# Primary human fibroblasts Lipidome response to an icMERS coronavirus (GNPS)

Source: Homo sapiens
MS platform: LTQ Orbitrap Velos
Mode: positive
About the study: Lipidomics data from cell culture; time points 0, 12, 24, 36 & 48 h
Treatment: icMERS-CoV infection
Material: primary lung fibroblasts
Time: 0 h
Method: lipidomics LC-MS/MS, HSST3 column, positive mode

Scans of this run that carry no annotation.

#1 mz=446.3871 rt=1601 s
strong (>30%): 430.0884
medium (5-30%): 429.2677 428.3274 346.2530 245.1323 411.2305 342.0847
weak (<5%): 386.3430 431.1427 244.1223 345.3304 390.2750 373.3060 437.7631 387.0862 418.3960 389.3360 237.1562 359.2736 403.4269 369.2298 328.1960 416.3645

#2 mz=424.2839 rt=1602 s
strong (>30%): 237.1659 266.2026
medium (5-30%): 422.3625 406.4238 265.1906 282.2142 378.3338 407.4027 237.9091 310.2543
weak (<5%): 405.4438 222.2027 236.1591 388.3874 326.3765

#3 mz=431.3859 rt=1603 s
strong (>30%): 98.9844 312.2979 208.9531
medium (5-30%): 210.9502 311.2947 361.0255 320.9194
weak (<5%): 343.0150 413.0755 318.9222

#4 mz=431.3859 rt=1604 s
strong (>30%): 244.1976 320.9175 312.2950 318.9268 413.2758
medium (5-30%): 311.2795 343.1057 173.1416 228.2015 209.0809 163.1072 319.9139 226.2512 322.0225 227.1872 191.1056 211.0056 386.3054
weak (<5%): 341.1145 181.1152 342.0703 414.2856 403.3734 131.0880 273.2729 149.1742 147.1797 387.3378

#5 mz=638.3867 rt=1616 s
strong (>30%): 582.3415
medium (5-30%): 581.4129
weak (<5%): 620.5149 580.6626 526.3677 354.2353 621.5339

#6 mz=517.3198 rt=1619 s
strong (>30%): 499.5328 391.2500 377.3353
medium (5-30%): 500.4831 459.4425 457.3405 498.6796 251.1795 311.3127 355.3395 443.3178 453.2630 387.2557 461.4684 471.4946 455.5311 508.4596 429.3862 431.3617 423.3478 265.1427 405.4083 327.3560 335.2558 433.3291 467.4740 350.9916 397.4507

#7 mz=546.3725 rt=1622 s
strong (>30%): 529.4671 528.4992
medium (5-30%): 487.4651 486.2668 459.3843 537.8669 510.4891 461.3937 511.4128
weak (<5%): 488.4452 538.5304 514.5204 527.5489 323.2405 307.3774 483.5443 411.4636 255.2856

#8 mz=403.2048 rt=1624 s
strong (>30%): 347.2045
medium (5-30%): 385.3556 329.1564
weak (<5%): 291.1350 386.4053 348.3072 384.6767 253.2092 367.4142

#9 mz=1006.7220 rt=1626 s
strong (>30%): 641.5431 295.2563 277.1744 645.5772 351.2910 659.5640 291.2377 515.4760 535.4971 273.2695 531.4561 529.5066 988.9125 989.9786 627.6451 333.3083 935.8057
medium (5-30%): 533.5763 623.5796 517.5128 507.5819 549.4908 573.3986 365.3452 917.8867 505.4789 503.4905 369.4387

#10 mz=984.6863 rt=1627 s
strong (>30%): 227.1845 967.8639
medium (5-30%): 199.0889 966.9064 359.2958 531.4855
weak (<5%): 968.7777 949.8273 287.2068 228.1518 503.4237 897.6774 331.2807 487.4647 271.2821 926.7852 741.7180 940.8422 907.4937

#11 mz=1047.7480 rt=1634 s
strong (>30%): 1047.7362 1011.7329
medium (5-30%): 989.9421 1030.0563 1004.1006 1012.9962 1015.5552 1001.9019 973.0431 938.8430 1023.7069 575.5349 539.6951 973.8673 831.4178 937.6156 873.9490 1012.3726 663.5185 990.6874 988.2074 945.3849
weak (<5%): 1017.9132 895.8672 1018.8733 933.0503 971.9923 841.7134

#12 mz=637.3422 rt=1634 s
strong (>30%): 637.3440 581.2873 353.1881
medium (5-30%): 581.2122 525.2260
weak (<5%): 525.1628 297.1258 165.0313 241.0624

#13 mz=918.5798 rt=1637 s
strong (>30%): 255.2318 115.0755
medium (5-30%): 301.1647 101.0599 183.1015 201.1121 255.1591 241.1436 187.0964 201.1847 111.0442 129.0548 455.3375 315.1806 441.3220 387.2021
weak (<5%): 311.2953 169.0861 501.2701 241.2164 441.2479 185.1537

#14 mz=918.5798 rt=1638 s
strong (>30%): 701.4760 501.3747 255.2157 455.3710 841.6720 641.4978 655.5225
medium (5-30%): 301.2137 441.3418 700.8578 315.2386 783.6875 900.7979 901.7397 831.6536
weak (<5%): 769.5829 629.4630 702.5052 241.1893 515.2014

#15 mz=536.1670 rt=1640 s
strong (>30%): 299.0620 281.0514 149.0450 415.0368
medium (5-30%): 344.9767 359.0288 167.0555 221.0843 223.0636 341.0181 239.0948
weak (<5%): 326.9654 225.0431 503.1086 355.0706 147.0657

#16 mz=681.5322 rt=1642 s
strong (>30%): 133.0860 594.4261 177.1122
medium (5-30%): 510.3684 184.0732 117.0911 102.0676 124.0806 131.0703 221.1382 155.0992 175.0965 199.1249
weak (<5%): 681.5396 111.1168 185.0772 146.0936 97.1013 161.1176

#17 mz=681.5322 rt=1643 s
strong (>30%): 673.1779 594.5050
medium (5-30%): 546.9432 664.4944 663.4066 651.0697 629.2394 377.9385
weak (<5%): 385.3313 399.8823 623.5281 355.8025 547.5544 273.8038 229.7870 538.6207 621.6240 422.0434 333.9256 516.1387 177.1334 607.4075 353.3224

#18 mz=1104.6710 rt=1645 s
strong (>30%): 887.5717 687.4625 841.6365 1027.8156 641.5366 827.5872
medium (5-30%): 487.4326 255.1892 441.3460 455.5172 501.3578 301.2126 627.5154 655.5887 815.4725 969.6782 1086.8247 241.2626 715.4371 701.3130 985.0485
weak (<5%): 955.7145 570.1473 387.3870 954.8083 1087.4346 615.4156 1054.8179

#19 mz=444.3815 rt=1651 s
strong (>30%): 427.3385 426.3231 384.3344
medium (5-30%): 318.1725 409.3245 359.2408 387.1925 325.3712 386.3571 332.3494 429.1486 358.3635 399.2856 381.2331 385.1797 435.6921 307.2633 400.1555 341.2227 309.2410 415.3816 408.4135 378.8600 305.2152
weak (<5%): 330.3100 345.3027 398.3081 256.2706

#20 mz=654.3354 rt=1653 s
strong (>30%): 654.3395
medium (5-30%): 598.2773 171.1380 368.2068 597.2729 367.2027 227.2003 448.1729 228.2041
weak (<5%): 172.1414 311.1398 447.1719 161.0362 338.1966 337.1925 229.2070 312.1447 353.1878 281.1284 297.2800 255.0789 354.1907 622.3126 542.2128 385.2125 386.2170 541.2173 282.1343

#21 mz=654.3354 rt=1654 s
strong (>30%): 637.3753
medium (5-30%): 598.3469
weak (<5%): 597.4055 545.9474 255.2196 227.1848

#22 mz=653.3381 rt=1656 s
strong (>30%): 597.3608 227.2366
medium (5-30%): 594.5312 171.1636 228.1982 582.0739 595.5729 636.5734 635.6516 447.2965 621.5389 645.2998 598.2753 593.5836
weak (<5%): 634.9798 367.2801 541.2126 577.6013 172.1490 519.0797 617.6729 309.3017 359.4399 199.2023 565.5086 609.4493 599.1699 627.3566

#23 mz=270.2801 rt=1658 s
strong (>30%): 270.2834
medium (5-30%): 228.2584 252.2332 253.2863
weak (<5%): 234.1109 238.2818 158.1816 172.2208 164.0202 124.1060 99.0726 152.0742 235.0491 207.1948 136.1490 147.0638 123.1414 236.0651 197.1694 229.0127 196.1997 139.1108 153.1062 226.7815 157.0103

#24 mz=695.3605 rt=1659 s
strong (>30%): 677.6962 594.5166 676.7690 637.5082 635.5192
medium (5-30%): 678.6977 610.2507 580.6976 597.7349 663.5199 593.5258 619.5812 309.3007 659.9101 425.2794 471.1115 639.5522 564.6185 649.5195 534.8151 503.4981 622.9416 636.4695 608.6179 660.8054 621.7167 393.4258 353.3244

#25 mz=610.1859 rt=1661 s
strong (>30%): 355.0699 285.0097
medium (5-30%): 221.0842 299.0618 149.0449 239.0948 281.0512 400.9847 418.9956 415.0364 167.0554 344.9762
weak (<5%): 266.9990 225.0429

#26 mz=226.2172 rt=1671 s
strong (>30%): 208.1750 209.1367 167.2174 166.1090
medium (5-30%): 191.1884 173.1138 150.1520 100.1232 86.0757 141.1001 190.1024 184.1759 180.2007
weak (<5%): 168.2069 210.2127 198.1796 126.0974 136.1131 125.1584

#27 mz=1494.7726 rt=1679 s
strong (>30%): 1462.0054 1443.9020
medium (5-30%): 1479.8805 1235.7760 1367.9337 1234.7065 1195.4858 1196.1570 1330.0748 569.5497 1044.8619 1309.5995 1025.9954 741.4786 742.5797 1043.7883 1311.5682 1432.2961 1026.6290 1459.6315 1279.9014 325.1605 1480.8964 498.4352
weak (<5%): 951.7516 859.6870 610.4572 893.8337

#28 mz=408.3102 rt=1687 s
strong (>30%): 362.3568 390.4089 250.1808 221.1681 266.1571 249.2653 391.3627
medium (5-30%): 222.2082 220.2222 294.1559 136.0437 334.4124 348.3741 273.3148 372.3783 376.4040 251.1635 364.3842 305.3000 151.1494 350.4251 295.2522
weak (<5%): 347.3000 363.3237 123.1114 191.1485 203.2066 149.1435

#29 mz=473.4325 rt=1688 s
strong (>30%): 455.3967 456.4452 417.3235 174.1640
medium (5-30%): 413.3372 464.7567 415.3889 457.4519 438.4007 237.2414 244.1884 437.4846 441.5259 347.3635 386.3827 267.2744 287.3374 443.3503 209.1903 285.1466 389.2083 399.3530 462.1283 431.2928 442.3868 341.2491 458.4490 362.3567

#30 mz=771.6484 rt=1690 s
strong (>30%): 753.6534 754.7335 673.7297
medium (5-30%): 713.4874 712.7168 711.7223 659.5568 739.7960 735.5485 727.3743 660.7802 699.8538 709.5734 736.7126 728.6018 510.4233 725.8132 290.2316 451.4629 684.6169 740.6984 613.4835 244.2483 707.6742 651.3793 655.5265 670.5280 737.6282

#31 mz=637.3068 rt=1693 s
strong (>30%): 581.3090
weak (<5%): 582.1912 629.0049

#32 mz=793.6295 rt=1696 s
strong (>30%): 608.7647 776.5024 775.7427 735.6522 606.6758 733.6233 547.8263 734.5957 663.5731 757.6370 749.5099 718.7201 601.1303 719.6750 524.6720 729.4723 331.6917 551.6354 605.4714 672.1223 607.7291 550.6362 399.4336 661.1145 493.5308
medium (5-30%): 573.3947 533.5151 758.6456

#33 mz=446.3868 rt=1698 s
strong (>30%): 430.1410 429.2375
medium (5-30%): 428.4316 373.3434 411.3008
weak (<5%): 386.3084 361.2240 226.2104 341.2044 317.2679 342.1108 245.2595 320.2680 387.2054 297.2212 288.1200 388.4033 431.1747

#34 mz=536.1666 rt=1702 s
strong (>30%): 299.0622 281.0515 149.0451 415.0371
medium (5-30%): 344.9769 359.0291 167.0557 221.0845 223.0637 341.0183 239.0951
weak (<5%): 326.9661 225.0433 503.1069 355.0702 147.0657

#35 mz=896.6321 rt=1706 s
strong (>30%): 199.1693 227.2008
medium (5-30%): 255.2319 171.1381
weak (<5%): 111.0442 99.0443

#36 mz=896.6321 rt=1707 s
strong (>30%): 227.1731 199.1135 879.7815
medium (5-30%): 255.2580 809.6719 227.8484 878.8652 711.8612 877.9940 531.5824
weak (<5%): 459.4977 812.0095 487.4955 503.4523 359.4012 697.5817 689.8472 811.0248 796.0432 861.8201 200.0555 838.6244 761.4777

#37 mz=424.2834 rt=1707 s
strong (>30%): 140.1435 377.3533
medium (5-30%): 141.1469
weak (<5%): 361.3576

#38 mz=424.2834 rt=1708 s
strong (>30%): 377.4071 237.1304 140.1042 406.4047
medium (5-30%): 378.4259 407.3620 266.1937 310.2673 265.2213 141.1096 368.3276 388.4452 365.3231
weak (<5%): 364.4452 282.2124 348.3316 311.3167 392.4365 238.0190 312.2574 382.3939 366.4038 284.3366 279.3185 267.3202 324.2345

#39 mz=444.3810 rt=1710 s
strong (>30%): 427.4323 426.4949
medium (5-30%): 224.2191 388.3703 359.1654 382.0664 386.3939 428.3061 272.2095 390.9419 358.1301 330.3714 244.2086 165.1510 361.0564 363.1026 398.3504 385.3019 346.3117 222.1832
weak (<5%): 432.1473 286.0402 258.2256 341.1892 151.1682 255.9678 221.1944 342.4049

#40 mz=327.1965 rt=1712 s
strong (>30%): 309.2600 215.0363 250.9502
medium (5-30%): 249.1324 265.2376 310.1846 269.3076 281.1686 267.2769 239.1345 133.1118 137.0286 253.1627
weak (<5%): 257.2083 299.3051 225.2430 271.2089 223.1212 221.2425 268.1802 177.1410 111.1333 125.0684 218.8544 83.0474 139.0078 255.3113

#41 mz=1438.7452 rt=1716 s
strong (>30%): 1421.9567 1137.7307
medium (5-30%): 1177.8431 1421.3123 853.6810 609.5316 895.7396 893.6379 569.4116
weak (<5%): 1368.0155 1215.8079 1318.1877 567.5237 1135.8966 855.6226 1309.8121 1271.8649 1360.8370 1364.2540 1377.2056 1159.8519 1139.1898 1354.0902 1403.9993 1268.0760 1155.7393 325.2255 1093.8022

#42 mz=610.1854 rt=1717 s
strong (>30%): 355.0699
medium (5-30%): 285.0096 221.0842 299.0618 149.0449 239.0948 281.0512 400.9846 415.0365 418.9955 171.1379 227.2005
weak (<5%): 344.9767 167.0554 228.2041 266.9989 172.1413 225.0427 307.1894 373.0804 489.0547 526.3619

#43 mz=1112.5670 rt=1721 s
strong (>30%): 309.3502 1096.0371 1063.9226
medium (5-30%): 976.1675 1068.8258 968.9802 1049.0028 695.8771 270.1932 906.6501 1064.6046 962.9773 497.3613 734.5702 759.4049 1094.8146 747.3036 723.7670 1054.7405 1036.1375 1083.0834 672.3839 495.3283 328.9386 867.0649 1010.7598 1038.8674 595.5359

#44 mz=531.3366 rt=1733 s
strong (>30%): 475.3071 513.4514
medium (5-30%): 446.4431 514.3926 471.3849 495.3235 415.1823 457.4874
weak (<5%): 441.3825 473.5122 401.3420 377.4026 391.2834 327.2584 419.3318 477.4629 455.6551 472.8568 496.1506 476.0991 453.0235 458.3646 489.5086 371.3643 284.2726 445.3351 443.2853 399.2781

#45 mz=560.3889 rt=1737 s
strong (>30%): 543.5029 542.6411 551.6448 473.4011
medium (5-30%): 541.7887 525.5157 475.0969 500.4192 501.5009 502.4538 497.2775 483.3503 397.7076 476.0048 498.5596 514.4634 448.6625 507.5369 504.4300 279.1499 411.3111 517.5601 472.5207 524.6621 516.5222 552.6360 401.2800 295.3048

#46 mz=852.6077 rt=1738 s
strong (>30%): 227.1246 199.0762 835.6143
medium (5-30%): 765.6328
weak (<5%): 459.2764 834.5345 487.4882 331.2568 503.3803 609.3911 359.2775 764.6149

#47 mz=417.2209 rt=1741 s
strong (>30%): 361.1414
medium (5-30%): 363.2829 399.4131 375.2112 305.0941
weak (<5%): 319.1538 362.2546 400.3947

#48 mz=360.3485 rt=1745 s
strong (>30%): 116.0530
medium (5-30%): 191.1067 231.9708 192.1103 115.0754
weak (<5%): 342.2800 117.0564 229.9723 268.2991 118.0488 97.0648

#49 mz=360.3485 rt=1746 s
strong (>30%): 305.1361 115.0341 343.2195
medium (5-30%): 319.0154 342.2019 116.0413 307.1949 85.1209 263.0710 325.2962 191.1689 297.1789 151.0912 99.1350 192.1130
weak (<5%): 206.1742 125.1625 95.0877 316.9586 193.2141 315.1934 137.1066 300.0849 283.1758 218.2319 179.2081 207.1456 285.1354

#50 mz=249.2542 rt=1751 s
strong (>30%): 132.1494
medium (5-30%): 161.1415 176.1295 231.2015
weak (<5%): 203.2394 133.1110 207.2442 123.1309 175.2104

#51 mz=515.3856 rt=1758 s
strong (>30%): 497.4128 498.3479 457.3296
medium (5-30%): 455.4269 459.3218 469.3332 311.1755 499.4103 456.3870 473.3802 496.8118 253.2425 427.3373 413.2621 369.4209 248.2262 471.6597 239.1684 255.3035 440.7841 314.1351 329.3861 365.0379 433.3860 444.4065 195.1286
weak (<5%): 417.1306 453.3635
